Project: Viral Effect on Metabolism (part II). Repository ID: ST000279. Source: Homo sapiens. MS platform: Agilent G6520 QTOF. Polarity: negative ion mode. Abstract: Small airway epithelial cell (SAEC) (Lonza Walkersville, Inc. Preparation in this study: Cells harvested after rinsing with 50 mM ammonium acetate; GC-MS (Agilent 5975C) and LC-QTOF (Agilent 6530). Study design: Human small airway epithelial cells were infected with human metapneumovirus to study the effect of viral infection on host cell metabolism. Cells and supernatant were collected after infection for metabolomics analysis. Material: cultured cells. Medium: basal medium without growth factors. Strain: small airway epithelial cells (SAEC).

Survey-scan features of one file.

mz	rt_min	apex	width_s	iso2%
565.323	18.12	1.2e3	26	-
186.984	18.15	1.3e3	7	-
129.020	18.17	1.9e3	11	-
297.201	18.17	1.5e3	51	-
624.408	18.17	1.2e3	28	-
271.024	18.18	1.4e3	10	-
474.280	18.18	1.1e3	9	-
230.991	18.18	1.1e3	14	-
435.285	18.22	3.7e3	212	-
247.054	18.22	3.4e3	65	-
202.054	18.22	1.6e3	133	-
477.323	18.22	1.1e3	10	-
263.039	18.23	1.7e3	22	-
255.024	18.25	1.5e3	84	-
463.285	18.28	2.2e3	41	-
487.280	18.28	1.9e3	186	-
168.989	18.30	1.2e3	13	-
402.009	18.32	2.3e3	10	-
423.277	18.32	1.8e3	26	-
351.092	18.32	1.1e3	11	-
583.340	18.33	1.6e3	7	-
489.278	18.35	2.3e3	100	-
417.270	18.37	1.5e3	37	-
205.054	18.37	1.2e3	85	-
292.891	18.42	1.6e3	57	-
565.321	18.42	1.2e3	28	-
463.287	18.43	2.2e3	38	-
957.971	18.45	2.2e3	6	-
253.216	18.45	2.1e3	32	-
241.218	18.45	1.8e3	7	-
337.233	18.45	1.8e3	57	-
281.247	18.45	1.7e3	14	-
297.199	18.45	1.5e3	7	-
1062.019	18.45	1.5e3	32	-
997.016	18.45	1.3e3	5	-
325.186	18.45	1.2e3	13	-
477.328	18.47	1.4e3	11	-
132.997	18.48	1.4e3	33	-
608.380	18.48	1.2e3	16	-
263.038	18.50	1.9e3	75	-
285.046	18.52	3.7e3	78	-
391.250	18.52	1.8e3	67	-
291.101	18.52	1.1e3	33	-
275.107	18.52	1.1e3	14	-
271.026	18.53	1.8e3	24	-
325.019	18.53	1.5e3	103	-
176.981	18.53	1.2e3	54	-
417.267	18.53	1.2e3	71	-
435.286	18.55	3.5e3	244	-
423.277	18.55	1.7e3	53	-
583.344	18.57	1.6e3	48	-
271.082	18.57	1.3e3	32	-
192.903	18.58	1.5e3	106	-
123.034	18.62	1.3e3	124	-
402.994	18.63	3.3e3	12	-
419.272	18.63	1.5e3	24	-
186.990	18.65	1.2e3	7	-
301.235	18.65	1.1e3	80	-
624.407	18.67	1.5e3	95	-
133.000	18.67	1.3e3	5	-
533.258	18.67	1.1e3	25	-
485.961	18.68	1.4e3	11	-
440.038	18.70	2.7e3	11	-
503.997	18.72	1.4e3	12	-
253.068	18.73	1.7e3	17	-
463.021	18.73	1.6e3	11	-
312.986	18.73	1.2e3	18	-
365.227	18.75	1.9e3	9	-
609.350	18.75	1.6e3	40	-
448.270	18.78	1.6e3	314	-
473.282	18.80	3.3e3	246	-
431.276	18.80	1.1e3	22	-
451.313	18.80	1.1e3	8	-
359.201	18.82	1.4e3	92	-
477.331	18.82	1.4e3	36	-
418.249	18.82	1.2e3	26	-
271.082	18.82	1.1e3	12	-
156.951	18.83	2.1e3	9	-
188.938	18.87	1.3e3	62	-
608.386	18.87	1.2e3	17	-
307.077	18.88	1.2e3	53	-
499.272	18.88	1.1e3	28	-
196.994	18.90	1.9e3	86	-
270.880	18.90	1.3e3	42	-
241.217	18.92	1.2e3	86	-
391.251	18.93	1.6e3	86	-
186.987	18.93	1.4e3	8	-
204.913	18.95	2.4e3	76	-
330.987	18.95	1.3e3	26	-
297.201	18.97	1.5e3	44	-
474.285	18.97	1.2e3	15	-
198.956	18.97	1.1e3	39	-
176.931	18.98	1.4e3	88	-
450.314	19.00	2.4e3	209	-
253.069	19.00	1.8e3	10	-
418.250	19.00	1.2e3	12	-
475.299	19.02	1.4e3	16	-
134.972	19.02	1.2e3	85	-
436.283	19.02	1.2e3	47	-
565.322	19.02	1.2e3	23	-
